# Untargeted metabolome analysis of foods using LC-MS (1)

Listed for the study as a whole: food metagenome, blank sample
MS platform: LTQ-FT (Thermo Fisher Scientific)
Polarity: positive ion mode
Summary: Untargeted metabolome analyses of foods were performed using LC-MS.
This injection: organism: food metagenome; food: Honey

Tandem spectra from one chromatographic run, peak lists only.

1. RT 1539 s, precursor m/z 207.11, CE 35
* 151.0703 <999>
* 189.0188 <890>
* 161.0428 <426>
* 145.0324 <368>
* 133.0960 <294>
* 179.0522 <285>
* 198.0675 <175>
* 162.9460 <161>
* 146.9241 <160>
* 164.9730 <156>
* 190.0584 <91>
* 108.9410 <90>
* 171.1139 <79>
* 142.9533 <79>
* 94.9773 <71>
* 139.1478 <68>
* 149.0473 <54>
* 88.9423 <47>

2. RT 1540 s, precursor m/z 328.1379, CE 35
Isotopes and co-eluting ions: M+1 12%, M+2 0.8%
* 311.1838 <999>

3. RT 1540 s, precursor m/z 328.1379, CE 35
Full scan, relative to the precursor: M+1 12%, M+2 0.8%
* 312.2481 <999>
* 310.1193 <90>
* 246.1921 <13>
* 247.2343 <10>
* 294.0478 <10>

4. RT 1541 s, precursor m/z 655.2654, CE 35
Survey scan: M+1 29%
* 367.2153 <999>
* 205.0257 <93>
* 637.3509 <59>
* 636.5007 <30>
* 246.9876 <24>
* 230.1295 <20>
* 601.3835 <17>
* 628.8914 <15>
* 638.4514 <13>
* 619.4071 <13>
* 563.0585 <13>
* 331.3262 <12>
* 274.0858 <12>
* 444.9230 <12>
* 187.9074 <11>
* 617.8421 <11>
* 475.1797 <10>

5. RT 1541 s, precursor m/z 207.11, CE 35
* 189.0228 <999>
* 151.1083 <604>
* 132.9858 <437>
* 179.0339 <384>
* 144.9560 <333>
* 161.0627 <318>
* 138.8519 <145>
* 176.8652 <131>
* 164.8383 <121>
* 171.1879 <81>
* 156.9905 <80>
* 126.8884 <51>
* 147.0372 <47>
* 120.9560 <40>
* 141.0028 <35>
* 135.1546 <31>
* 197.9842 <26>
* 98.9717 <24>

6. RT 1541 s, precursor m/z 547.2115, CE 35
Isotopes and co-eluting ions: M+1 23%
* 383.1319 <999>
* 530.2991 <899>
* 386.2787 <890>
* 382.0662 <749>
* 368.2662 <669>
* 367.4252 <555>
* 529.6746 <400>
* 347.1199 <383>
* 405.1872 <376>
* 535.2770 <364>
* 511.8528 <279>
* 364.9393 <266>
* 329.0025 <262>
* 492.9775 <237>
* 428.2309 <229>
* 166.2126 <213>
* 501.9413 <175>
* 468.5116 <170>

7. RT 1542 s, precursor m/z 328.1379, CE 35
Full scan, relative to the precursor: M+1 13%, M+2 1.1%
* 311.1752 <999>

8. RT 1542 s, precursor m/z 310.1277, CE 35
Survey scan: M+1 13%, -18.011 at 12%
* 292.1449 <999>
* 264.1432 <228>
* 166.0876 <182>
* 282.1091 <168>
* 177.9848 <77>
* 120.0440 <25>
* 132.0786 <22>
* 244.1501 <10>

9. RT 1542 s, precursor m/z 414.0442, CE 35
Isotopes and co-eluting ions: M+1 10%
* 324.0973 <999>
* 395.4748 <165>
* 396.2006 <157>
* 294.0595 <115>
* 249.1451 <86>
* 306.0126 <44>
* 384.1025 <21>
* 365.9017 <21>
* 377.9700 <17>
* 165.9951 <16>
* 393.7578 <15>
* 273.2166 <13>
* 173.0419 <12>
* 250.7798 <12>
* 404.8804 <10>

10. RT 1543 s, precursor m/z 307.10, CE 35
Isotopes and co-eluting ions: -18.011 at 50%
* 288.9790 <999>
* 261.0021 <317>
* 175.2287 <303>
* 278.8675 <204>
* 251.2297 <169>
* 297.7968 <165>
* 271.2385 <165>
* 201.0034 <162>
* 116.9148 <156>
* 246.7958 <148>
* 252.9458 <145>
* 126.9549 <141>
* 217.1852 <115>
* 290.1313 <93>
* 223.2091 <86>
* 220.2047 <74>
* 240.7796 <62>
* 235.9896 <53>

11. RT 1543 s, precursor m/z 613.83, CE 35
* 596.4468 <999>
* 494.4041 <997>
* 496.2173 <954>
* 510.7662 <705>
* 400.9889 <444>
* 447.9921 <408>
* 559.1613 <301>
* 578.3253 <276>
* 435.0612 <275>
* 595.3137 <242>
* 577.3869 <242>
* 249.1431 <225>
* 231.1454 <176>
* 581.8513 <159>

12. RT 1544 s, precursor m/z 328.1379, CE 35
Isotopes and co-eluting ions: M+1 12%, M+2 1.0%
* 311.1161 <999>

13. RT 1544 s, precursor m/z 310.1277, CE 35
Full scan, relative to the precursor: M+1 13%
* 292.1413 <999>
* 264.1627 <215>
* 166.0013 <194>
* 282.0655 <162>
* 177.9934 <80>
* 120.0656 <34>
* 132.0943 <34>
* 244.2437 <18>

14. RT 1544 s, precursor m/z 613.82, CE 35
* 595.3365 <999>
* 605.0574 <965>
* 596.3026 <964>
* 559.2719 <549>
* 532.2618 <489>
* 355.2642 <405>
* 568.4007 <307>
* 367.1432 <265>
* 290.1783 <153>
* 419.1170 <152>
* 541.3566 <152>
* 565.2040 <150>
* 482.1604 <119>

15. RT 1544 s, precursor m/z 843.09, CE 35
* 825.3300 <999>
* 824.3420 <678>
* 626.4567 <402>
* 806.2950 <312>
* 681.2643 <302>
* 788.4652 <271>
* 806.9755 <270>
* 591.1119 <160>
* 524.3508 <143>
* 815.9053 <101>
* 659.9014 <80>

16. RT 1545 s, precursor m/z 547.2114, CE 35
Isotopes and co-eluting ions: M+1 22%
* 368.1657 <999>
* 530.3145 <595>
* 367.2709 <304>
* 347.2733 <207>
* 365.2118 <207>
* 526.0745 <173>
* 488.1589 <172>
* 428.1960 <154>
* 511.5049 <119>
* 512.6683 <92>
* 269.9616 <90>
* 386.2551 <67>
* 458.0394 <59>
* 415.0392 <57>
* 187.1097 <54>
* 357.2850 <54>
* 381.6786 <33>
* 231.1602 <30>

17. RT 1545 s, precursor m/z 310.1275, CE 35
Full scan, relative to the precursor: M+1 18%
* 292.1718 <999>
* 264.2061 <255>
* 166.1134 <212>
* 282.1709 <185>
* 178.0490 <99>
* 120.0692 <41>
* 132.0880 <28>
* 244.1626 <14>

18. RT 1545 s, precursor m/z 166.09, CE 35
* 119.9516 <999>
* 148.9144 <69>
* 148.0012 <15>

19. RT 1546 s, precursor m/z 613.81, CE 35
* 596.4113 <999>
* 595.0532 <384>
* 523.2524 <253>
* 524.2214 <252>
* 442.1408 <233>
* 569.1065 <213>
* 452.5056 <159>
* 518.2364 <117>
* 538.2137 <115>
* 586.1336 <114>
* 560.1040 <107>
* 450.9644 <93>
* 485.2084 <89>
* 434.0873 <87>
* 370.8695 <77>
* 433.0901 <76>
* 484.1953 <76>
* 549.5090 <74>

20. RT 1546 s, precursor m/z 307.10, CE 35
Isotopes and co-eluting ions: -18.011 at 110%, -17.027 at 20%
* 289.3171 <999>
* 277.2215 <366>
* 219.0281 <293>
* 189.0913 <241>
* 180.9022 <240>
* 270.8770 <215>
* 217.1314 <198>
* 210.9663 <192>
* 276.2183 <174>
* 234.9868 <159>
* 261.1309 <135>
* 229.0739 <130>
* 175.0822 <129>
* 128.1666 <118>
* 177.2049 <100>
* 237.1146 <48>
* 290.1326 <48>
* 209.1622 <43>

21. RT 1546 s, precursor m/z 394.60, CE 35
* 376.2446 <999>
* 349.2102 <421>
* 377.0673 <237>
* 165.9833 <200>
* 180.0461 <161>
* 232.0654 <140>
* 229.0856 <121>
* 367.4025 <113>
* 304.1488 <106>
* 274.0932 <90>
* 364.0839 <87>
* 330.0813 <84>
* 322.3438 <82>
* 317.3774 <75>
* 256.8436 <73>
* 120.0485 <72>
* 204.0756 <72>
* 253.1188 <66>

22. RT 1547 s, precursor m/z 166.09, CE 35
* 119.9573 <999>
* 148.9825 <75>

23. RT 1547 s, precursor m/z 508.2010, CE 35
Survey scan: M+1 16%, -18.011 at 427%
* 166.0635 <999>
* 490.2811 <558>
* 424.3932 <244>
* 472.3610 <125>
* 343.0920 <80>
* 454.3626 <76>
* 345.1793 <64>
* 362.9474 <51>
* 489.6740 <39>
* 328.3927 <32>
* 499.5711 <32>
* 373.1260 <32>
* 366.8815 <30>
* 351.9084 <29>
* 478.9809 <29>
* 383.0686 <26>
* 384.9398 <25>
* 428.3717 <23>

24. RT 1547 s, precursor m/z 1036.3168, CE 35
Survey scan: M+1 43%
* 1017.9463 <999>
* 1000.7688 <892>
* 891.6218 <557>
* 709.2280 <454>
* 692.4344 <337>

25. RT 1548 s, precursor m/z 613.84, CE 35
* 596.3596 <999>
* 595.2977 <701>
* 286.3561 <599>
* 380.0118 <555>
* 484.1966 <393>
* 579.4698 <256>
* 493.1109 <237>
* 378.6594 <221>
* 436.5196 <189>
* 221.1224 <123>
* 522.8550 <101>
* 507.2498 <80>

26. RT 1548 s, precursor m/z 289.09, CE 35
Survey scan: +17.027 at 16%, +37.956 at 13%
* 270.9999 <999>
* 200.1389 <243>
* 127.0244 <192>
* 253.0395 <162>
* 228.8339 <142>
* 222.9697 <109>
* 242.9732 <105>
* 208.0118 <89>
* 261.1343 <70>
* 144.9435 <52>
* 198.9743 <47>
* 235.1252 <45>
* 233.1210 <42>
* 154.9438 <41>
* 207.2359 <41>
* 193.0787 <39>
* 165.1273 <31>
* 279.9582 <28>

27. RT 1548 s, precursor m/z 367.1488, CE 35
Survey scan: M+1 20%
* 204.9780 <999>
* 349.2071 <424>
* 247.0768 <333>
* 188.0914 <245>
* 229.0144 <134>
* 331.1728 <129>
* 350.1982 <126>
* 313.2548 <71>
* 271.1467 <60>
* 276.1398 <46>
* 230.0900 <45>
* 332.1730 <36>
* 301.1331 <36>
* 296.0424 <33>
* 146.1167 <18>
* 254.0186 <14>
* 258.0901 <13>
* 216.9860 <13>

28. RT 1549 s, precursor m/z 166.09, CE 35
* 119.9271 <999>
* 148.8962 <73>
* 147.9893 <13>

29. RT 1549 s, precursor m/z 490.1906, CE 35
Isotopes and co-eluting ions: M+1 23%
* 473.2184 <999>
* 472.2778 <589>
* 455.3703 <59>
* 311.1978 <27>
* 454.1999 <24>
* 310.1274 <23>
* 329.1611 <16>
* 293.2088 <14>

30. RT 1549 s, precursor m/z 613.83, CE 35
* 595.3181 <999>
* 596.5311 <857>
* 559.2342 <729>
* 433.3719 <694>
* 432.4374 <686>
* 205.0513 <681>
* 434.3333 <671>
* 451.4106 <571>
* 289.0573 <347>
* 335.0579 <280>
* 487.1461 <267>
* 493.3629 <231>
* 484.3826 <205>
* 416.1859 <203>
* 506.0026 <196>
* 577.2500 <138>
* 328.0209 <126>

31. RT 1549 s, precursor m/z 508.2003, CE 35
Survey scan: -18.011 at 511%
* 165.9632 <999>
* 490.0818 <561>
* 423.9519 <322>
* 375.2783 <57>
* 471.9920 <55>
* 454.2118 <49>
* 324.9503 <42>
* 327.9074 <42>
* 366.4007 <32>
* 420.6814 <31>
* 309.0739 <31>
* 464.4422 <30>
* 342.7310 <29>
* 370.9947 <25>
* 475.4820 <24>
* 304.2297 <22>
* 485.1083 <21>
* 346.2170 <20>

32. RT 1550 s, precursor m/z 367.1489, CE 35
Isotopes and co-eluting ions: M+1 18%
* 205.0772 <999>
* 349.1252 <349>
* 247.0723 <318>
* 188.0334 <227>
* 331.1485 <142>
* 350.2385 <131>
* 229.1577 <118>
* 271.1031 <69>
* 313.1020 <44>
* 230.1363 <42>
* 276.1943 <35>
* 296.2120 <26>
* 332.2274 <24>
* 254.1656 <24>
* 300.9994 <19>
* 314.1319 <19>
* 217.0461 <17>
* 321.1454 <16>

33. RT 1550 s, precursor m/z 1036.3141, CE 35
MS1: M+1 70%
* 369.2339 <999>
* 716.5941 <622>
* 349.8445 <580>
* 405.2419 <414>

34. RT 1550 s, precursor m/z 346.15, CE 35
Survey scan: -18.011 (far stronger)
* 262.1086 <999>
* 263.2036 <199>
* 166.0005 <167>
* 244.2128 <166>
* 328.2328 <154>
* 327.3259 <99>
* 337.0427 <47>
* 213.0372 <40>
* 310.2393 <32>
* 337.6743 <24>
* 255.2937 <19>
* 292.3418 <16>
* 235.7802 <13>
* 245.2131 <11>
* 210.9272 <11>
* 332.4064 <10>

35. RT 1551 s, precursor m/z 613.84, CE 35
* 559.1000 <999>
* 596.3624 <790>
* 583.1747 <640>
* 595.2188 <618>
* 452.3682 <300>
* 354.9719 <289>
* 415.1671 <277>
* 451.3864 <262>
* 421.1381 <254>
* 328.1986 <252>
* 578.2593 <233>
* 433.8095 <141>
* 416.4071 <136>
* 529.3643 <116>
* 485.0307 <84>
* 493.8924 <84>

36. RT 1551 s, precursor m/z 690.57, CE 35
* 672.4604 <999>
* 328.0536 <463>
* 528.2182 <454>
* 509.3896 <421>
* 307.9035 <377>
* 256.9427 <324>
* 229.1754 <243>
* 511.2435 <202>
* 618.9606 <163>
* 491.9100 <130>
* 345.4187 <105>
* 606.3297 <53>

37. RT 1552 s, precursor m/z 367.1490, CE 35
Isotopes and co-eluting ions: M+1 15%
* 205.0281 <999>
* 349.1441 <327>
* 247.0342 <276>
* 188.0925 <216>
* 331.1431 <119>
* 229.0734 <114>
* 350.1596 <102>
* 271.1658 <57>
* 276.0430 <53>
* 332.2794 <34>
* 313.1897 <30>
* 230.0594 <25>
* 296.2292 <21>
* 301.2115 <18>
* 202.0810 <13>
* 283.1894 <12>
* 215.0554 <10>

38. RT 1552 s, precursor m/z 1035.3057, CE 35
* 842.5282 <999>
* 619.0361 <436>
* 981.2394 <433>
* 691.6541 <414>
* 546.1614 <398>
* 809.2567 <280>
* 708.1208 <222>
* 709.3766 <169>

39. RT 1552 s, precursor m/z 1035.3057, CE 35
* 960.1306 <999>
* 690.5344 <658>
* 1017.4546 <538>
* 1004.9476 <460>
* 841.2799 <332>
* 726.4150 <266>
* 642.8162 <218>
* 606.3845 <213>
* 1016.5344 <87>

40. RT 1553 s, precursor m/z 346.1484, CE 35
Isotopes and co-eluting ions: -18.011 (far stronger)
* 262.1492 <999>
* 166.1267 <185>
* 263.1856 <144>
* 328.3473 <126>
* 244.0554 <106>
* 213.0814 <50>
* 310.2810 <24>
* 336.6812 <17>
* 288.8708 <10>

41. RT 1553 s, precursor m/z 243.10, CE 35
* 225.0278 <999>
* 207.1638 <12>
* 164.1538 <12>
* 215.2596 <10>

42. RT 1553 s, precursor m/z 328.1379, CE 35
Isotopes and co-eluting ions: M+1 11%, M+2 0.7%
* 310.1241 <999>

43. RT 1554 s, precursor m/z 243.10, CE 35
* 225.0535 <999>
* 197.0115 <18>
* 207.0410 <13>

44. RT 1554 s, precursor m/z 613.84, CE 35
* 595.3456 <999>
* 210.1565 <545>
* 424.4629 <238>
* 409.2467 <174>
* 578.0754 <165>
* 596.2390 <157>
* 559.2596 <128>
* 430.4392 <55>

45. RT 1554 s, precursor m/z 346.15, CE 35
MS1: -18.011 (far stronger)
* 262.1615 <999>
* 263.1819 <218>
* 244.1485 <171>
* 327.3900 <108>
* 328.2543 <65>
* 245.0960 <37>
* 310.0640 <35>
* 165.9161 <35>
* 336.9222 <21>
* 291.8643 <17>
* 145.0651 <14>
* 247.1619 <12>

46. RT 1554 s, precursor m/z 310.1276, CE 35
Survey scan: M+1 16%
* 293.1685 <999>
* 292.2321 <194>
* 265.2436 <178>
* 283.1724 <149>
* 166.0126 <136>
* 166.9821 <134>
* 179.1005 <83>
* 264.1399 <66>
* 178.0870 <56>
* 282.1703 <26>
* 245.1917 <24>
* 131.9818 <23>
* 133.0650 <16>
* 275.1357 <16>
* 120.0100 <16>
* 121.0822 <12>

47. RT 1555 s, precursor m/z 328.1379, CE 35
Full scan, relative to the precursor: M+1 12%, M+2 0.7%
* 310.1497 <999>

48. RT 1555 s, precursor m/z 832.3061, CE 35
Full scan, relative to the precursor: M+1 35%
* 481.7730 <999>
* 531.1264 <981>
* 367.0345 <496>

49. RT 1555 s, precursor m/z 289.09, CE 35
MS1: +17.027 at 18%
* 271.0781 <999>
* 242.9479 <190>
* 252.9589 <186>
* 280.1957 <136>
* 126.9307 <135>
* 145.0641 <132>
* 225.0829 <102>
* 199.2339 <82>
* 231.1952 <54>
* 260.9591 <47>
* 168.9933 <45>
* 162.8791 <42>
* 203.0436 <42>
* 240.9937 <41>
* 197.8944 <32>
* 189.9338 <28>
* 175.9334 <26>
* 207.0950 <23>

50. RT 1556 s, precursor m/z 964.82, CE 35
* 767.9124 <999>
* 929.4677 <704>
* 420.3110 <346>
* 803.6691 <183>

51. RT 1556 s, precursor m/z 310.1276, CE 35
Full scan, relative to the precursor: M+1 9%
* 292.2286 <999>
* 293.1909 <853>
* 264.1372 <251>
* 166.0030 <230>
* 265.2403 <229>
* 282.1176 <141>
* 283.1847 <139>
* 167.1050 <116>
* 178.0700 <102>
* 119.9913 <50>
* 179.1010 <47>
* 132.0896 <34>
* 121.0607 <21>
* 244.1598 <16>
* 133.0655 <14>
* 190.0434 <13>
* 245.1433 <12>

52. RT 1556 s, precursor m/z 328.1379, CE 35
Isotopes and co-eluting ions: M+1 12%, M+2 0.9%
* 310.1496 <999>

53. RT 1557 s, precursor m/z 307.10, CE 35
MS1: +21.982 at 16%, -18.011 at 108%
* 288.9619 <999>
* 261.0123 <297>
* 271.0900 <170>
* 145.0366 <150>
* 297.7000 <128>
* 259.1355 <126>
* 243.2543 <108>
* 277.1639 <106>
* 278.8898 <99>
* 126.8437 <97>
* 241.0513 <82>
* 252.7791 <77>
* 217.2213 <68>
* 272.1974 <63>
* 216.2283 <47>
* 298.3181 <47>
* 171.0714 <44>
* 186.1568 <39>

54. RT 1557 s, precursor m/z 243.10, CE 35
* 225.1239 <999>
* 206.9155 <15>

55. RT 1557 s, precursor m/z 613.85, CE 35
* 595.2244 <999>
* 596.3557 <329>
* 452.3303 <209>
* 523.4657 <195>
* 451.3427 <154>
* 432.9543 <135>
* 355.1387 <126>
* 495.1842 <119>
* 559.5490 <108>
* 484.4371 <84>
* 435.2238 <83>
* 497.3483 <71>
* 412.7827 <69>
* 332.3973 <62>
* 524.1815 <61>
* 485.4052 <59>
* 558.3516 <55>
* 360.9910 <49>

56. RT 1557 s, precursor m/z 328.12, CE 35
* 310.1565 <999>

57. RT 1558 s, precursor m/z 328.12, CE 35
* 310.1673 <999>

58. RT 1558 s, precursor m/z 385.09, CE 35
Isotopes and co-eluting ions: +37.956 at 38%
* 367.1217 <999>
* 294.9241 <916>
* 325.0597 <432>
* 349.0245 <382>
* 276.9556 <308>
* 264.8759 <103>
* 258.9617 <60>
* 222.1223 <31>
* 356.8039 <28>
* 307.1089 <22>
* 303.8849 <20>
* 235.0948 <18>
* 300.8542 <16>
* 306.2446 <14>
* 355.3589 <13>
* 214.8006 <13>
* 240.8964 <12>
* 326.0589 <12>

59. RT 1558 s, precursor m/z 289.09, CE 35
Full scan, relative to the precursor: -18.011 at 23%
* 271.1885 <999>
* 253.1350 <657>
* 126.9138 <430>
* 180.0338 <309>
* 243.0139 <304>
* 241.2480 <256>
* 145.0553 <252>
* 261.1166 <228>
* 153.0812 <187>
* 200.9487 <183>
* 229.0215 <162>
* 217.0580 <153>
* 214.8892 <137>
* 225.1042 <135>
* 230.7990 <116>
* 155.0771 <97>
* 204.8570 <71>
* 189.1860 <69>

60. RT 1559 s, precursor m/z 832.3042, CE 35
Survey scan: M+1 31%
* 652.3217 <999>
* 813.2579 <355>
